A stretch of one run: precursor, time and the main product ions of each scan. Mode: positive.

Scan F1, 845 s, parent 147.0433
- Dominant, >70%: 65.0389, 91.0531
- Major, 30-70%: 119.0504
- Minor, 10-30%: 51.0259, 55.9355, 56.9493, 74.0199, 75.0233, 77.0431, 89.0376, 93.0376
- Trace, <10%: 63.0253, 64.9739, 72.9399, 147.0415

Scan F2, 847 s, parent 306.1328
- Dominant, >70%: 122.0266, 189.0461, 189.0637
- Major, 30-70%: 81.0334, 129.0328, 129.0700, 140.0320, 143.0741, 149.9665, 151.0356, 155.9688, 157.0626, 171.1377, 217.1273, 218.1131, 231.0799, 260.1028, 288.1948
- Minor, 10-30%: 84.0793, 214.0781, 215.0683, 260.1347

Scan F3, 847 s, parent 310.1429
- Dominant, >70%: 196.0754, 310.1447
- Major, 30-70%: 167.0726
- Trace, <10%: 69.0757, 70.0671, 73.0321, 121.9982, 139.0523, 152.1078, 154.0215, 154.1295, 166.0589, 167.0101, 168.0798, 195.0644, 207.0470, 208.0683, 222.0954, 234.0510, 250.0719, 264.1324, 278.0476

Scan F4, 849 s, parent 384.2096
- Dominant, >70%: 142.0881, 294.1161
- Major, 30-70%: 72.0843, 167.0602, 168.0979, 171.1075, 179.0615, 181.1283, 195.0774, 234.0735, 234.1178, 241.0990, 348.2224, 366.1938
- Minor, 10-30%: 69.0715, 116.0626, 120.0810, 138.0877, 166.0794, 180.1022, 202.1096, 235.0592

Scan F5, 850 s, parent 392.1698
- Dominant, >70%: 149.0218, 167.0693, 251.0903
- Major, 30-70%: 150.0293, 374.1352
- Minor, 10-30%: 107.0506, 131.0470, 145.0694, 151.0367, 191.0732, 219.0613, 271.0565, 279.0965, 346.1582, 356.1119, 374.2239, 392.1645
- Trace, <10%: 189.0455, 221.0806, 225.0516, 226.1093, 243.0813

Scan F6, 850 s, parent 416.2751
- Dominant, >70%: 144.1007
- Major, 30-70%: 257.1865
- Minor, 10-30%: 86.0985
- Trace, <10%: 69.0730, 70.0685, 88.0377, 98.0951, 185.1158, 190.1360, 199.1791, 200.1811, 206.0783, 223.0606, 228.0872, 245.1841, 271.1135, 280.0652, 282.1426, 285.1743, 314.1373, 370.1685, 398.1300

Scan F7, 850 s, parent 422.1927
- Dominant, >70%: 86.0984, 120.0814, 301.1140, 398.1708
- Major, 30-70%: 110.0731, 166.0871, 404.2024, 404.2276, 422.1961
- Minor, 10-30%: 70.0665, 136.0705, 161.0654, 162.0927, 176.0757, 212.0684, 223.1565, 263.1856, 309.1309, 309.1483, 360.2210, 399.1937, 404.1378

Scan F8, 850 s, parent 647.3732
- Dominant, >70%: 647.3770
- Minor, 10-30%: 211.1462, 310.2167, 381.2520, 384.1333, 629.3638
- Trace, <10%: 183.1442, 183.1540, 212.1413, 241.0810, 244.1254, 267.1270, 339.1700, 353.2680, 369.1369, 371.1480, 383.2225, 465.2108, 482.2839, 482.3014, 561.1906, 629.2350

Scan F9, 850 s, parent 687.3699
- Dominant, >70%: 279.1288
- Minor, 10-30%: 72.0848, 310.1831, 326.2036, 409.2507
- Trace, <10%: 70.0687, 136.0809, 156.0736, 182.0878, 213.1199, 229.1594, 231.0894, 233.0825, 310.1591, 313.1388, 337.1108, 342.0168, 378.2040, 430.0823, 495.1521, 597.1021, 669.2796

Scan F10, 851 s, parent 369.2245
- Dominant, >70%: 369.2233
- Minor, 10-30%: 132.0821, 177.0516, 284.0790, 295.1455, 351.1014, 351.2019
- Trace, <10%: 55.0572, 69.0362, 91.0519, 111.0519, 136.0372, 160.0817, 196.0681, 206.0620, 221.0385, 221.1109, 238.9917, 239.0670, 323.0885, 323.1342

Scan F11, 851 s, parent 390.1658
- Dominant, >70%: 140.0700, 357.0615
- Major, 30-70%: 70.0683, 146.0608, 287.1438, 372.1436
- Minor, 10-30%: 73.0469, 86.0988, 98.0637, 120.0771, 124.0773, 149.0930, 185.0610, 186.0887, 199.0916, 249.9925, 266.9866, 268.9945, 287.0099, 344.1183, 344.1491
- Trace, <10%: 185.0698

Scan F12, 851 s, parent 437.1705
- Dominant, >70%: 378.0934, 420.1449
- Major, 30-70%: 437.1742
- Minor, 10-30%: 318.0523, 349.0712
- Trace, <10%: 72.0852, 234.0583, 260.0753, 278.0500, 290.0615, 292.0804, 306.0413, 306.0651, 321.0661, 329.1246, 334.0768, 335.0589, 349.0557, 361.1243, 362.0759, 366.1006, 419.1715

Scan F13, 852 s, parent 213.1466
- Dominant, >70%: 195.0883
- Major, 30-70%: 140.0481, 167.0555, 167.0645, 168.0731, 169.0825, 213.1467
- Minor, 10-30%: 67.0589, 70.0678, 93.0717, 115.0584, 130.0586, 133.0304, 135.1237, 140.1384, 166.0553, 169.0930, 170.0951, 183.1013
- Trace, <10%: 56.9483, 129.0558, 131.0608

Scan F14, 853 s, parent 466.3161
- Dominant, >70%: 466.3107
- Minor, 10-30%: 286.2521
- Trace, <10%: 110.0747, 131.0510, 136.0734, 146.1003, 181.0456, 196.0715, 197.1218, 210.1050, 222.0825, 286.2392, 286.2792, 304.2570, 304.2749, 307.1267, 315.1435, 349.2145, 404.1688, 448.1759, 448.2013, 448.2431

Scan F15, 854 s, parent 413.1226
- Dominant, >70%: 253.1570, 323.0884, 367.1149
- Major, 30-70%: 146.0296, 154.0859, 155.0853, 177.0160, 240.1243, 254.1455, 254.1689, 263.0700, 277.0889, 303.0656, 353.2440, 360.2490, 395.2866, 413.1257
- Minor, 10-30%: 70.0672, 246.0597, 252.1157, 273.1808, 284.0945

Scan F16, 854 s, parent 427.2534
- Dominant, >70%: 409.1594
- Major, 30-70%: 86.0980, 120.0779, 132.0936, 409.2082, 409.2439
- Minor, 10-30%: 136.0809, 137.0498, 144.0851, 155.1168, 178.0672, 197.1346, 250.1331, 282.1722, 287.0757, 409.1121
- Trace, <10%: 72.0798, 239.0681, 367.2052

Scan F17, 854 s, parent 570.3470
- Dominant, >70%: 128.0690, 269.1494, 340.1799, 340.1967, 453.2766
- Major, 30-70%: 213.1208, 524.1818, 552.2149
- Minor, 10-30%: 70.0674, 86.0976, 215.1354, 229.1487, 238.0926, 241.1587, 248.1105, 291.1044, 342.2281, 405.0517, 455.1702, 535.2610, 552.2448
- Trace, <10%: 226.1135

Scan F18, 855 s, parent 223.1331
- Dominant, >70%: 191.0002, 207.0328
- Minor, 10-30%: 189.0227
- Trace, <10%: 73.0492, 75.0261, 115.0036, 118.9986, 121.0216, 121.0687, 132.0059, 132.9248, 133.0118, 149.0223, 158.9738, 160.9581, 162.9342, 162.9677, 163.0453, 164.9838, 175.9764, 176.9821, 188.9913

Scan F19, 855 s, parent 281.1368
- Dominant, >70%: 281.1346
- Minor, 10-30%: 147.0453, 148.1072, 150.0278, 151.0240, 265.0256
- Trace, <10%: 51.0253, 65.0454, 77.0405, 84.0428, 91.0539, 95.0513, 96.0445, 122.0576, 149.0206, 150.0396, 235.0871, 263.1488

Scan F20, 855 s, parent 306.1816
- Dominant, >70%: 134.0959, 278.1830
- Major, 30-70%: 211.1440, 288.1971
- Minor, 10-30%: 72.0826, 127.0869, 162.0925
- Trace, <10%: 84.0840, 85.0414, 119.0746, 130.0663, 132.0824, 135.1025, 138.1254, 145.0880, 146.0983, 155.0815, 156.0801, 157.0269, 161.1084, 183.1486, 250.1931

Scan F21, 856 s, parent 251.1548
- Dominant, >70%: 251.1523
- Minor, 10-30%: 144.0790, 194.1006, 209.1055, 218.1000
- Trace, <10%: 116.0536, 128.0593, 140.0457, 142.0676, 143.0701, 159.0042, 169.0746, 170.0886, 180.0804, 181.0827, 182.0963, 205.0816, 210.1168, 221.1026, 223.1228, 232.1113, 234.1341

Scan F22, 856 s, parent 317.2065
- Dominant, >70%: 158.1171
- Major, 30-70%: 86.0978
- Minor, 10-30%: 69.0711, 200.1094
- Trace, <10%: 55.0600, 84.0833, 102.0526, 125.0961, 130.0699, 132.1000, 146.0697, 158.0642, 158.0843, 159.0594, 174.1167, 186.1086, 188.1049, 199.0366, 225.0992, 244.1485, 271.1599, 271.1820

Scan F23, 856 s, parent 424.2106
- Dominant, >70%: 152.0340
- Major, 30-70%: 196.0582, 325.1713, 325.1915, 378.1723, 424.2150
- Minor, 10-30%: 150.0564, 178.0464, 388.1628, 388.2634, 406.1441, 406.2541
- Trace, <10%: 79.0579, 139.0820, 154.0889, 192.0987, 206.0702, 230.0843, 281.1502, 327.1294, 332.1296

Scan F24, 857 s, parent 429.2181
- Dominant, >70%: 429.2171
- Major, 30-70%: 236.1478
- Minor, 10-30%: 235.1448, 282.1521, 334.1758
- Trace, <10%: 72.0822, 86.0987, 112.1157, 146.0607, 154.0872, 228.0403, 234.1070, 236.1789, 237.1279, 270.1187, 281.1431, 307.0526, 321.1079, 327.0873, 334.1904, 411.1442, 412.1407

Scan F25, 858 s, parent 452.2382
- Dominant, >70%: 452.2368
- Major, 30-70%: 339.1565
- Minor, 10-30%: 219.0940, 228.1265, 238.1078, 277.1488, 353.1803, 408.2134, 434.2393
- Trace, <10%: 96.0494, 151.0388, 209.1130, 231.0593

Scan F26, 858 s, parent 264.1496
- Dominant, >70%: 264.1480
- Major, 30-70%: 236.1169
- Minor, 10-30%: 167.0675, 168.0798, 248.1209
- Trace, <10%: 91.0533, 133.0290, 140.0481, 154.0624, 176.0752, 180.0773, 180.0886, 193.0720, 195.0853, 206.0870, 207.0298, 220.0670, 220.0875, 221.0959, 234.0935, 234.1092, 249.1211

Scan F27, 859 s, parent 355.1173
- Dominant, >70%: 266.9923, 309.1214
- Major, 30-70%: 150.0493, 152.0665, 165.0724, 181.0670, 222.1141, 250.9591, 265.0375, 265.1245, 289.2236, 289.2424, 319.2535, 337.1417
- Minor, 10-30%: 73.0451, 132.0408, 133.1003, 147.0966, 195.0714, 196.0987, 222.1255, 235.1261

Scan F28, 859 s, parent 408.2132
- Dominant, >70%: 120.0802
- Major, 30-70%: 390.1960
- Minor, 10-30%: 151.0796, 156.9784, 183.1137, 192.0649, 211.1322, 253.1149, 279.1624, 322.1302
- Trace, <10%: 86.0947, 103.0569, 121.0643, 128.1016, 175.0453, 197.1327, 199.1032, 219.0977, 235.1121, 254.1105, 390.1197

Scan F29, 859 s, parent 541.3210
- Dominant, >70%: 271.1661
- Major, 30-70%: 225.1611
- Minor, 10-30%: 169.1743, 253.1550, 523.2754, 541.3221
- Trace, <10%: 84.0824, 86.0973, 130.0773, 130.0910, 136.0784, 182.0963, 197.1647, 207.1036, 215.1308, 243.1494, 243.1648, 251.1166, 313.2223, 378.1543, 477.2346, 482.0996

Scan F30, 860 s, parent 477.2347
- Dominant, >70%: 120.0782, 477.2333
- Major, 30-70%: 267.1636, 310.1562, 380.1975, 380.2209, 380.2605, 459.2030
- Minor, 10-30%: 132.0975, 138.0494, 206.1146, 250.1441, 263.1190, 279.1812, 310.1043, 317.1760, 330.1071, 334.2334, 334.2502, 371.2021, 392.1837, 459.1758

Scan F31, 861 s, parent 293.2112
- Dominant, >70%: 72.0833, 120.0787, 194.1223, 293.2068
- Major, 30-70%: 91.0565, 103.0566, 105.0747, 120.0855
- Minor, 10-30%: 55.0570, 67.0565, 69.0744, 79.0547, 81.0396, 94.0688, 96.0910, 135.0514, 135.0760, 145.0566, 149.0259, 167.0830, 179.1413, 219.1500

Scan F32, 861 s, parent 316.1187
- Dominant, >70%: 167.0688
- Major, 30-70%: 164.0698
- Minor, 10-30%: 117.0553, 118.0619, 137.0622, 143.0536, 151.0363, 162.0492, 200.1112, 209.0844, 256.1145, 270.0873
- Trace, <10%: 69.0738, 70.0690, 72.0869, 86.0943, 103.0515, 107.0808, 130.0609, 144.1021, 171.0474, 212.0940

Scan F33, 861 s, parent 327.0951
- Dominant, >70%: 98.9870, 152.0625, 167.0632, 178.0712, 185.0733, 281.0942, 281.1659
- Major, 30-70%: 81.0350, 130.0642, 151.0630, 154.0661, 156.0782, 169.0871, 175.0910, 196.0841, 213.0657, 224.0661, 225.0969, 233.0243, 252.0702, 281.1523, 309.1731

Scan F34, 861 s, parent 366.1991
- Dominant, >70%: 253.1149, 366.1937
- Major, 30-70%: 320.1560
- Minor, 10-30%: 134.0979, 136.1146, 161.1018, 225.1172, 237.9772, 259.0988, 330.1983, 348.2057
- Trace, <10%: 82.0693, 166.0752, 180.1154, 181.0162, 205.1373, 231.1194, 270.1848, 282.1544, 331.1479

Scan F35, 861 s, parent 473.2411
- Dominant, >70%: 263.1372
- Major, 30-70%: 70.0667, 213.1210
- Minor, 10-30%: 183.1440, 211.1403, 215.1420, 217.1313, 229.1124, 245.1295, 358.2327, 455.2065
- Trace, <10%: 86.0938, 86.1003, 116.0695, 126.0557, 218.0806, 229.1594, 265.1215, 342.1960, 355.1431, 356.2184, 429.2442

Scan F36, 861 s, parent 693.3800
- Dominant, >70%: 693.3901
- Trace, <10%: 70.0668, 86.0974, 136.0749, 185.0937, 202.0905, 233.1268, 265.1186, 332.2287, 344.1626, 362.1607, 362.1785, 407.1763, 431.1820, 447.2682, 449.1939, 457.2337, 457.2657, 475.2500, 562.2977, 675.2142, 675.3393

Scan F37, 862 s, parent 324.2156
- Dominant, >70%: 306.2045
- Major, 30-70%: 288.2027
- Minor, 10-30%: 122.0606, 179.1299
- Trace, <10%: 79.0551, 91.0555, 123.0681, 133.0499, 135.0433, 136.0756, 137.0797, 149.0251, 151.0529, 161.0637, 172.0762, 190.1230, 192.1281, 204.1028, 204.1383, 206.1236, 219.1125, 296.1138

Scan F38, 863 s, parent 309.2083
- Dominant, >70%: 249.1029
- Major, 30-70%: 177.0549
- Minor, 10-30%: 128.0648, 129.0721, 137.0266, 149.0921, 219.1165, 294.1014
- Trace, <10%: 69.0362, 117.0307, 122.0592, 239.0527

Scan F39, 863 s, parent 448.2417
- Dominant, >70%: 448.2414
- Minor, 10-30%: 305.1804, 351.1872
- Trace, <10%: 141.0653, 187.1071, 238.0956, 238.1143, 248.1004, 252.1209, 305.2042, 333.1750, 384.1704, 402.1795, 420.2567, 430.2240

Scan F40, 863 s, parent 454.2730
- Dominant, >70%: 116.0685
- Major, 30-70%: 86.0976, 117.0750, 194.0880, 196.0868, 197.1306, 229.1582, 261.1586, 311.1775, 454.2751
- Minor, 10-30%: 87.1048, 117.0666, 166.0783, 169.0762, 170.1284, 250.0247, 295.1103, 321.0989
- Trace, <10%: 208.1019

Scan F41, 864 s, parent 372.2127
- Dominant, >70%: 267.9991
- Major, 30-70%: 267.0023, 356.0715, 372.2121
- Minor, 10-30%: 73.0487, 160.1332, 249.9978, 250.9682, 251.9671, 282.0465, 356.0566
- Trace, <10%: 74.0456, 86.0977, 166.0874, 207.0302, 249.9835, 251.0467, 251.9572, 266.0107, 269.9827, 323.1036, 355.0751

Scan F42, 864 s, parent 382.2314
- Dominant, >70%: 382.2281
- Major, 30-70%: 138.0520, 223.1452, 338.2068
- Minor, 10-30%: 82.0680, 86.0985, 110.0612, 174.0952, 269.1145, 318.1721, 336.1688, 364.1871
- Trace, <10%: 112.0700, 120.0752, 124.0702, 163.0955, 167.0829, 167.1431, 179.0761, 235.1391, 251.1742, 336.2354

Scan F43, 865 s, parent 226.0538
- Dominant, >70%: 210.0193
- Major, 30-70%: 112.0367, 136.0211, 165.0216, 183.0774, 193.0178, 211.0221, 226.0522
- Minor, 10-30%: 94.0257, 96.0038, 104.0439, 137.0236, 164.0162, 168.0155, 168.0704, 180.0889, 182.0220, 196.0019
- Trace, <10%: 69.0752, 152.0213, 194.0292, 211.0322

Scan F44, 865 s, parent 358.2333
- Dominant, >70%: 72.0825
- Major, 30-70%: 340.1583, 340.2280, 341.1001
- Minor, 10-30%: 55.0554, 86.0988, 147.0016, 164.0667, 171.0733, 220.1414, 225.0304, 312.1356, 326.1346, 358.2282
- Trace, <10%: 57.0596, 86.0929, 100.0756, 116.0668, 128.0537, 132.1021, 184.1282, 199.1431

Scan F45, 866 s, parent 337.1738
- Dominant, >70%: 337.1729
- Major, 30-70%: 220.0921, 319.1607
- Minor, 10-30%: 103.0594, 224.0766, 248.0683
- Trace, <10%: 81.0345, 135.0883, 188.0942, 219.0800, 222.0815, 224.0924, 247.1067, 319.1988

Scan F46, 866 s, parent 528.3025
- Dominant, >70%: 308.1626, 326.1687, 397.2092
- Major, 30-70%: 351.1984, 369.2028, 379.1944
- Minor, 10-30%: 74.0620, 86.0983, 145.0979, 173.0901, 197.1284, 203.1334, 215.1402, 225.1178, 280.1623, 283.1354, 304.1894, 351.2172, 362.1479, 379.2241, 500.2191, 510.3036

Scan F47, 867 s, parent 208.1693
- Dominant, >70%: 138.0931
- Major, 30-70%: 122.0591, 123.0691
- Minor, 10-30%: 77.0403, 103.0509, 115.0538, 138.0661, 151.0684, 164.1038
- Trace, <10%: 51.0289, 56.9456, 56.9696, 70.0656, 95.0439, 107.0480, 123.0624, 134.0954, 167.0146, 178.0851

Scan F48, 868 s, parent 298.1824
- Dominant, >70%: 266.0180, 282.0575
- Major, 30-70%: 249.9895, 252.1575
- Minor, 10-30%: 111.0959, 125.1124, 139.1012, 167.0930, 168.0732, 171.1158, 199.1206, 208.0319
- Trace, <10%: 68.0513, 74.0491, 80.0643, 86.0985, 114.0591, 152.1031, 157.1093, 194.0744, 209.1213, 248.9794

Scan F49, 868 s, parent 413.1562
- Dominant, >70%: 413.1585
- Major, 30-70%: 120.0803, 167.0609, 219.1469, 220.1528, 395.2775
- Minor, 10-30%: 55.0572, 72.0812, 121.0816, 195.0606, 308.1131, 353.1087
- Trace, <10%: 112.0843, 129.0642, 183.0498, 194.0577, 210.0611, 238.0692, 248.1472, 270.1105, 301.1388, 367.1593

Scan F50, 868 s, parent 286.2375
- Dominant, >70%: 268.2237
- Major, 30-70%: 250.2138, 286.2359
- Minor, 10-30%: 70.0666, 137.0588
- Trace, <10%: 55.0537, 67.0556, 69.0733, 79.0560, 81.0707, 91.0572, 94.0442, 119.0841, 122.0368, 152.0643, 170.0826, 173.1274, 173.9929, 179.0671

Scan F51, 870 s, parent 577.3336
- Dominant, >70%: 577.3275
- Major, 30-70%: 271.1753, 299.1725, 384.2615, 412.2558
- Minor, 10-30%: 86.0977, 171.1144, 186.0864, 197.1294, 228.1326
- Trace, <10%: 120.0795, 141.0612, 158.0935, 169.1337, 185.1325, 279.1648, 296.1889, 367.2348, 397.1404, 446.2421, 531.3083, 541.1703

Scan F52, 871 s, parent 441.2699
- Dominant, >70%: 86.0975, 213.1271
- Minor, 10-30%: 185.1254, 229.1609, 423.1535
- Trace, <10%: 70.0682, 84.0462, 110.0659, 116.0730, 177.0517, 200.0803, 200.1222, 230.1175, 292.1167, 297.1237, 326.2030, 326.2213

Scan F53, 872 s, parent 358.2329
- Dominant, >70%: 86.0971
- Major, 30-70%: 198.0743, 317.0707
- Minor, 10-30%: 131.0795, 165.0686, 191.0772, 227.1218, 312.1133, 312.1520, 340.1585, 341.0870, 341.1132, 358.2284
- Trace, <10%: 70.0670, 91.0542, 119.0473, 133.1078, 197.0705, 229.0389, 238.0079, 245.1845, 287.1464

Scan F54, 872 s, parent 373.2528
- Dominant, >70%: 252.9622, 268.9930
- Major, 30-70%: 72.0849, 232.1775, 250.9729, 267.0025, 283.0521, 355.0581, 355.1765
- Minor, 10-30%: 73.0498, 73.0859, 86.0997, 128.1114, 143.0623, 176.9843, 200.0994, 224.9296, 267.0262, 267.9891, 269.0069, 283.1143, 357.0767

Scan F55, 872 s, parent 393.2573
- Dominant, >70%: 86.0999, 149.0215, 200.1818
- Major, 30-70%: 228.1875, 265.1274, 311.1305
- Minor, 10-30%: 67.0574, 72.0847, 84.9655, 87.0968, 121.0288, 150.0284, 151.0303, 165.0255, 189.0945, 191.1806, 198.1219, 199.1333, 199.1712, 227.1803, 228.1736, 325.2192

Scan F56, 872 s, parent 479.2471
- Dominant, >70%: 479.2400
- Major, 30-70%: 86.0979
- Minor, 10-30%: 166.0839, 461.1879
- Trace, <10%: 91.0522, 120.0793, 157.1307, 165.0980, 183.0853, 201.0848, 225.0634, 250.1210, 251.0500, 286.1476, 286.1656, 286.1834, 293.0329, 366.1514, 391.1660, 418.8362, 461.1212, 461.2439

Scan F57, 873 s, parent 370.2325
- Dominant, >70%: 211.1411
- Major, 30-70%: 98.0615, 126.0551
- Minor, 10-30%: 70.0681, 194.0813, 209.0866, 213.0549, 239.1347, 352.2209
- Trace, <10%: 86.0996, 120.0818, 207.0651, 208.0929, 219.0999, 279.1212

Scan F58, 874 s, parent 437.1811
- Dominant, >70%: 193.0880
- Major, 30-70%: 211.0988
- Minor, 10-30%: 105.0662, 133.0671, 135.0483, 151.0746, 166.0423, 167.0759, 168.0798, 170.1223, 208.0687, 343.1597, 360.1261, 419.1656
- Trace, <10%: 94.0676, 131.0448, 135.0877, 150.0590, 150.0745, 181.0430, 211.0852, 349.1977

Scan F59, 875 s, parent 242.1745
- Dominant, >70%: 182.1524, 242.1734
- Minor, 10-30%: 70.0677
- Trace, <10%: 67.0591, 68.0543, 71.0503, 77.0364, 83.0716, 95.0838, 130.0457, 131.0487, 141.9553, 152.0672, 154.1490, 154.1641, 155.0615, 158.0865, 164.1409, 168.1392, 196.1236, 196.1394, 214.0816

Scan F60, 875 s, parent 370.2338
- Dominant, >70%: 211.1435
- Major, 30-70%: 98.0597, 126.0567
- Minor, 10-30%: 70.0654, 86.0979, 143.0875, 326.1041
- Trace, <10%: 72.0870, 144.1004, 146.1098, 151.0494, 162.0502, 173.1024, 196.0998, 205.1374, 211.0954, 215.0723, 266.9907, 268.1219, 352.1190

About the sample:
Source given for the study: vinegar
Acquired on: Agilent 5977B,  TripleTOF5600
Material: commercial vinegar
Data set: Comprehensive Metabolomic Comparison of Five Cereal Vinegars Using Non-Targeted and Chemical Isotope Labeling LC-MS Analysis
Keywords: GC-MS, LC-MS
Accession: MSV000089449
